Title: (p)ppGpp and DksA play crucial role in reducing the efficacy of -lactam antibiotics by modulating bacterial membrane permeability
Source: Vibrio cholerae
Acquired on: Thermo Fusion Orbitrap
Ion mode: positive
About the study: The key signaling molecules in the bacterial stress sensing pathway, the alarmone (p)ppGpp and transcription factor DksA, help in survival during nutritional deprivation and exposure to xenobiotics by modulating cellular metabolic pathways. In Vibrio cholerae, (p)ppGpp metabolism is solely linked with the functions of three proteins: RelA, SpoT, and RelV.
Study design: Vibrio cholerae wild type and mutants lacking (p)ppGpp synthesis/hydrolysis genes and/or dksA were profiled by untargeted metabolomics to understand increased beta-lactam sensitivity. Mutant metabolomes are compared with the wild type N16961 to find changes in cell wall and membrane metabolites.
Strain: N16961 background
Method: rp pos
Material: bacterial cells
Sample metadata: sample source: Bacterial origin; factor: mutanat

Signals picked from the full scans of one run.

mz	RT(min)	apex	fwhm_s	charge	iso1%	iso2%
189.1638	12.90	3.8e3	27	-	-	-
387.0962	12.90	3.8e3	27	-	-	-
265.2164	12.90	3.7e3	23	-	-	-
201.1122	12.90	3.6e3	20	-	-	-
158.0029	12.93	4.1e3	12	-	-	-
143.0816	12.93	3.7e3	18	-	-	-
431.0862	12.93	3.6e3	9	-	-	-
165.0910	12.95	1.6e4	30	-	-	-
295.0093	12.95	5.4e3	50	-	-	-
193.1223	12.95	4.1e3	27	-	-	-
521.1361	12.95	3.2e3	14	-	-	-
118.0500	12.98	4.0e3	35	-	-	-
352.2823	12.98	3.8e3	12	-	-	-
273.2062	12.98	3.7e3	23	-	-	-
115.0388	12.98	3.7e3	12	-	-	-
464.1310	12.98	3.0e3	14	-	-	-
432.0261	13.01	7.6e3	27	-	-	-
316.1333	13.01	3.7e3	48	-	-	-
186.1570	13.01	3.4e3	11	-	-	-
450.1138	13.01	3.1e3	16	-	-	-
449.3601	13.01	2.7e3	12	-	-	-
238.0827	13.04	3.4e3	23	-	-	-
115.0869	13.04	3.4e3	23	-	-	-
81.0172	13.04	2.8e3	12	-	-	-
139.0503	13.04	2.7e3	18	-	-	-
167.1067	13.07	1.4e4	57	-	-	-
137.0767	13.07	5.1e3	41	-	-	-
311.2558	13.07	4.5e3	32	-	-	-
195.1005	13.07	3.8e3	34	-	-	-
298.0862	13.07	3.7e3	9	-	-	-
196.9614	13.07	3.3e3	14	-	-	-
167.0680	13.07	3.1e3	16	-	-	-
86.1047	13.07	2.8e3	23	-	-	-
237.1850	13.10	4.9e3	82	-	-	-
313.1987	13.10	4.7e3	11	-	-	-
129.0542	13.10	4.6e3	13	-	-	-
241.2047	13.10	4.6e3	12	-	-	-
327.0082	13.10	3.9e3	27	-	-	-
160.0969	13.10	3.9e3	12	-	-	-
197.1165	13.10	3.4e3	34	-	-	-
137.0594	13.10	3.4e3	12	-	-	-
139.1393	13.13	5.0e3	29	-	-	-
325.1777	13.13	3.8e3	20	-	-	-
151.0067	13.13	3.3e3	27	-	-	-
222.1125	13.13	3.3e3	30	-	-	-
179.1049	13.13	3.1e3	18	-	-	-
520.1391	13.16	4.4e3	7	-	-	-
122.0894	13.16	4.1e3	11	-	-	-
217.1588	13.16	3.6e3	13	-	-	-
279.2724	13.16	3.4e3	20	-	-	-
564.0564	13.16	3.1e3	25	-	-	-
141.0910	13.19	1.2e4	62	-	-	-
115.0387	13.19	5.2e3	7	-	-	-
176.9845	13.19	4.7e3	16	-	-	-
129.0660	13.19	4.2e3	11	-	-	-
241.2045	13.19	4.1e3	9	-	-	-
225.1484	13.19	3.8e3	34	-	-	-
173.0805	13.19	3.6e3	30	-	-	-
242.2196	13.22	4.9e3	37	-	-	-
83.0493	13.22	4.2e3	37	-	-	-
172.1413	13.22	4.0e3	45	-	-	-
133.9662	13.22	2.7e3	14	-	-	-
594.1586	13.25	4.7e3	73	-	-	-
203.1431	13.25	4.4e3	36	-	-	-
165.1639	13.25	4.3e3	25	-	-	-
137.0595	13.25	3.9e3	11	-	-	-
128.1152	13.25	3.3e3	11	-	-	-
158.1257	13.25	2.7e3	25	-	-	-
115.0388	13.28	4.4e3	7	-	-	-
181.0846	13.28	3.6e3	30	-	-	-
201.1850	13.28	3.3e3	20	-	-	-
320.2879	13.28	2.9e3	18	-	-	-
148.9757	13.31	2.3e4	9	-	-	-
151.0754	13.31	7.5e3	53	-	-	-
430.0885	13.31	5.1e3	45	-	-	-
247.1121	13.31	3.0e3	18	-	-	-
405.5702	13.34	3.8e3	19	-	-	-
313.1986	13.34	3.7e3	28	-	-	-
252.1887	13.34	3.2e3	9	-	-	-
136.0757	13.34	2.9e3	18	-	-	-
141.0659	13.34	2.8e3	11	-	-	-
203.1067	13.37	5.0e3	30	-	-	-
142.1672	13.37	3.4e3	12	-	-	-
165.1274	13.40	5.3e3	45	-	-	-
250.2014	13.40	4.1e3	30	-	-	-
549.0782	13.40	4.1e3	7	-	-	-
178.9638	13.40	4.0e3	18	-	-	-
201.1122	13.40	4.0e3	41	-	-	-
112.0758	13.40	4.0e3	32	-	-	-
253.1800	13.40	3.5e3	48	-	-	-
115.0384	13.43	6.3e3	11	-	-	-
241.2049	13.43	4.4e3	9	-	-	-
152.0165	13.46	2.9e3	34	-	-	-
171.1016	13.49	5.9e3	34	-	-	-
129.0546	13.49	5.2e3	23	-	-	-
243.1955	13.49	4.4e3	12	-	-	-
278.1833	13.49	4.1e3	45	-	-	-
136.1203	13.49	3.9e3	34	-	-	-
205.1223	13.49	3.3e3	18	-	-	-
86.1047	13.49	3.2e3	28	-	-	-
207.2108	13.49	3.0e3	18	-	-	-
280.0967	13.52	4.9e3	12	-	-	-
177.0071	13.52	4.5e3	12	-	-	-
411.0209	13.52	4.1e3	14	-	-	-
217.1588	13.52	3.7e3	21	-	-	-
203.0590	13.52	2.9e3	19	-	-	-
115.0503	13.55	3.7e3	16	-	-	-
112.0839	13.55	3.5e3	22	-	-	-
143.0816	13.55	3.4e3	16	-	-	-
123.0441	13.58	4.0e3	34	-	-	-
81.0449	13.58	3.4e3	14	-	-	-
154.9557	13.58	3.3e3	19	-	-	-
221.1173	13.58	3.0e3	11	-	-	-
139.1392	13.58	2.8e3	16	-	-	-
203.1278	13.61	4.8e3	29	-	-	-
428.3817	13.61	4.3e3	14	-	-	-
167.1066	13.64	9.8e3	11	-	-	-
100.0394	13.64	3.0e3	21	-	-	-
96.0890	13.64	2.8e3	16	-	-	-
130.9652	13.67	1.2e4	23	-	-	-
171.1015	13.67	5.6e3	16	-	-	-
302.1444	13.67	4.3e3	16	-	-	-
116.0165	13.67	4.2e3	9	-	-	-
84.0809	13.67	3.7e3	21	-	-	-
115.0867	13.67	3.4e3	23	-	-	-
148.9758	13.70	2.3e4	25	-	-	-
251.2370	13.70	4.3e3	21	-	-	-
118.0945	13.70	4.0e3	12	-	-	-
175.9853	13.70	3.1e3	18	-	-	-
299.1983	13.73	4.5e3	11	-	-	-
74.0683	13.73	3.2e3	21	-	-	-
197.1170	13.76	3.4e3	37	-	-	-
122.0894	13.76	3.0e3	11	-	-	-
136.0757	13.82	3.2e3	21	-	-	-
165.0910	13.90	3.0e4	50	-	-	-
